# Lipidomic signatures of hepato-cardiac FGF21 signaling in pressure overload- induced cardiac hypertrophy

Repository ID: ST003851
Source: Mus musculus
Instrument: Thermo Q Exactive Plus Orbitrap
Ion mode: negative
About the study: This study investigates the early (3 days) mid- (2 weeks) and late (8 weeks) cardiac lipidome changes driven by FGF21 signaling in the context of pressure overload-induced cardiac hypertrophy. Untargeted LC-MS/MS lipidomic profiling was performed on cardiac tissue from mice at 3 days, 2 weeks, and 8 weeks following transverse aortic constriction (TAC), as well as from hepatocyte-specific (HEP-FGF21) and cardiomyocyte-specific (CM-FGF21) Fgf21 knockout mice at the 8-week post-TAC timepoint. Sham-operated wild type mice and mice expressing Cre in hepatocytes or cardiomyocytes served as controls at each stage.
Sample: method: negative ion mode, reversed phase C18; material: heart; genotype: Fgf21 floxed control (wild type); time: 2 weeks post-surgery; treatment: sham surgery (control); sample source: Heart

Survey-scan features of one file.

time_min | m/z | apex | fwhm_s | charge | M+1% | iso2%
3.04 | 154.991 | 7.6e4 | 17 | - | - | -
3.04 | 499.040 | 6.6e4 | 17 | - | - | -
3.04 | 593.044 | 6.6e4 | 15 | - | - | -
3.04 | 517.031 | 6.3e4 | 17 | - | - | -
3.04 | 230.988 | 6.3e4 | 6 | - | - | -
3.05 | 241.010 | 1.4e5 | 18 | - | - | -
3.05 | 373.011 | 1.3e5 | 16 | - | - | -
3.05 | 410.177 | 1.2e5 | 7 | - | - | -
3.05 | 337.030 | 9.5e4 | 16 | - | - | -
3.05 | 405.017 | 9.5e4 | 17 | - | - | -
3.05 | 455.014 | 9.2e4 | 17 | - | - | -
3.05 | 447.028 | 8.3e4 | 17 | - | - | -
3.05 | 429.037 | 8.1e4 | 16 | - | - | -
3.05 | 423.008 | 7.2e4 | 18 | - | - | -
3.05 | 349.014 | 7.0e4 | 18 | - | - | -
3.05 | 391.002 | 6.8e4 | 18 | - | - | -
3.05 | 427.021 | 6.6e4 | 16 | - | - | -
3.05 | 625.050 | 6.2e4 | 17 | - | - | -
3.05 | 519.027 | 6.2e4 | 18 | - | - | -
3.06 | 245.004 | 7.8e4 | 15 | - | - | -
3.15 | 582.415 | 8.2e4 | 7 | 1 | 36 | -
3.17 | 407.190 | 7.7e4 | 5 | - | - | -
3.19 | 256.955 | 7.7e4 | 43 | - | - | -
3.27 | 839.488 | 1.4e5 | 5 | 1 | 56 | -
3.28 | 494.362 | 8.7e4 | 6 | - | - | -
3.32 | 222.884 | 7.2e4 | 15 | - | - | -
3.33 | 369.175 | 6.6e4 | 5 | - | - | -
3.35 | 511.277 | 1.3e5 | 4 | 1 | 29 | -
3.35 | 815.488 | 1.0e5 | 6 | 1 | 51 | -
3.38 | 234.820 | 8.4e4 | 45 | - | - | -
3.44 | 173.925 | 7.2e4 | 43 | - | - | -
3.46 | 425.307 | 7.8e4 | 4 | - | - | -
3.49 | 866.556 | 2.2e5 | 11 | 1 | 56 | 19
3.50 | 882.552 | 1.1e5 | 17 | 1 | 61 | -
3.50 | 299.777 | 6.5e4 | 44 | - | - | -
3.53 | 864.541 | 7.7e4 | 8 | - | - | -
3.54 | 791.488 | 9.6e4 | 6 | 1 | 67 | -
3.57 | 624.425 | 1.6e5 | 7 | 1 | 36 | -
3.58 | 852.484 | 8.1e4 | 8 | 1 | 55 | -
3.58 | 818.557 | 6.4e4 | 9 | 1 | 66 | -
3.59 | 314.866 | 6.6e4 | 35 | - | - | -
3.63 | 767.488 | 1.0e5 | 5 | 1 | 38 | -
3.63 | 778.504 | 8.5e4 | 11 | - | - | -
3.67 | 287.904 | 1.5e5 | 44 | - | - | -
3.73 | 804.520 | 9.5e4 | 22 | 1 | 59 | -
3.73 | 230.988 | 7.0e4 | 8 | - | - | -
3.73 | 212.997 | 6.7e4 | 20 | - | - | -
3.76 | 828.484 | 1.0e5 | 10 | 1 | 53 | -
3.77 | 212.997 | 7.2e4 | 3 | - | - | -
3.80 | 242.906 | 1.1e5 | 68 | - | - | -
3.80 | 308.998 | 9.9e4 | 15 | - | - | -
3.80 | 324.895 | 8.3e4 | 22 | - | - | -
3.80 | 365.025 | 7.4e4 | 14 | - | - | -
3.81 | 386.209 | 2.9e5 | 5 | - | - | -
3.81 | 519.027 | 7.7e4 | 15 | - | - | -
3.82 | 526.170 | 1.7e5 | 6 | 1 | 41 | -
3.82 | 243.953 | 1.2e5 | 15 | - | - | -
3.82 | 323.014 | 1.0e5 | 19 | - | - | -
3.82 | 305.023 | 9.5e4 | 12 | - | - | -
3.82 | 437.023 | 9.3e4 | 15 | - | - | -
3.82 | 447.028 | 8.5e4 | 15 | - | - | -
3.82 | 245.004 | 8.0e4 | 8 | - | - | -
3.82 | 551.034 | 7.6e4 | 13 | - | - | -
3.82 | 230.988 | 7.5e4 | 5 | - | - | -
3.82 | 314.861 | 7.4e4 | 8 | - | - | -
3.82 | 223.019 | 6.9e4 | 7 | - | - | -
3.82 | 385.011 | 6.5e4 | 7 | - | - | -
3.83 | 342.856 | 3.0e5 | 7 | - | - | -
3.83 | 511.277 | 1.9e5 | 5 | - | - | -
3.83 | 355.020 | 1.4e5 | 15 | - | - | -
3.83 | 490.786 | 1.3e5 | 8 | - | - | -
3.83 | 456.833 | 1.2e5 | 9 | - | - | -
3.83 | 428.188 | 1.0e5 | 6 | - | - | -
3.83 | 381.196 | 9.7e4 | 4 | - | - | -
3.83 | 340.860 | 9.3e4 | 7 | - | - | -
3.83 | 491.784 | 9.2e4 | 6 | - | - | -
3.83 | 489.789 | 9.1e4 | 7 | - | - | -
3.83 | 419.033 | 8.3e4 | 15 | - | - | -
3.83 | 473.283 | 7.7e4 | 5 | - | - | -
3.83 | 293.176 | 7.6e4 | 8 | - | - | -
3.83 | 158.892 | 7.4e4 | 9 | - | - | -
3.83 | 685.071 | 7.2e4 | 7 | - | - | -
3.83 | 585.435 | 6.9e4 | 6 | - | - | -
3.83 | 563.033 | 6.8e4 | 8 | - | - | -
3.83 | 543.047 | 6.6e4 | 13 | - | - | -
3.84 | 412.193 | 2.7e5 | 7 | - | - | -
3.84 | 341.858 | 2.3e5 | 9 | - | - | -
3.84 | 542.165 | 8.3e4 | 5 | - | - | -
3.84 | 369.000 | 8.2e4 | 17 | - | - | -
3.84 | 221.004 | 7.1e4 | 12 | - | - | -
3.84 | 451.039 | 6.5e4 | 16 | - | - | -
3.85 | 217.878 | 1.2e5 | 115 | - | - | -
3.85 | 273.017 | 1.0e5 | 15 | - | - | -
3.85 | 820.514 | 9.6e4 | 8 | - | - | -
3.85 | 387.027 | 9.3e4 | 15 | - | - | -
3.85 | 487.021 | 8.4e4 | 12 | - | - | -
3.85 | 343.853 | 8.3e4 | 10 | - | - | -
3.85 | 320.998 | 7.7e4 | 20 | - | - | -
3.85 | 511.040 | 7.1e4 | 15 | - | - | -
3.85 | 501.036 | 6.8e4 | 15 | - | - | -
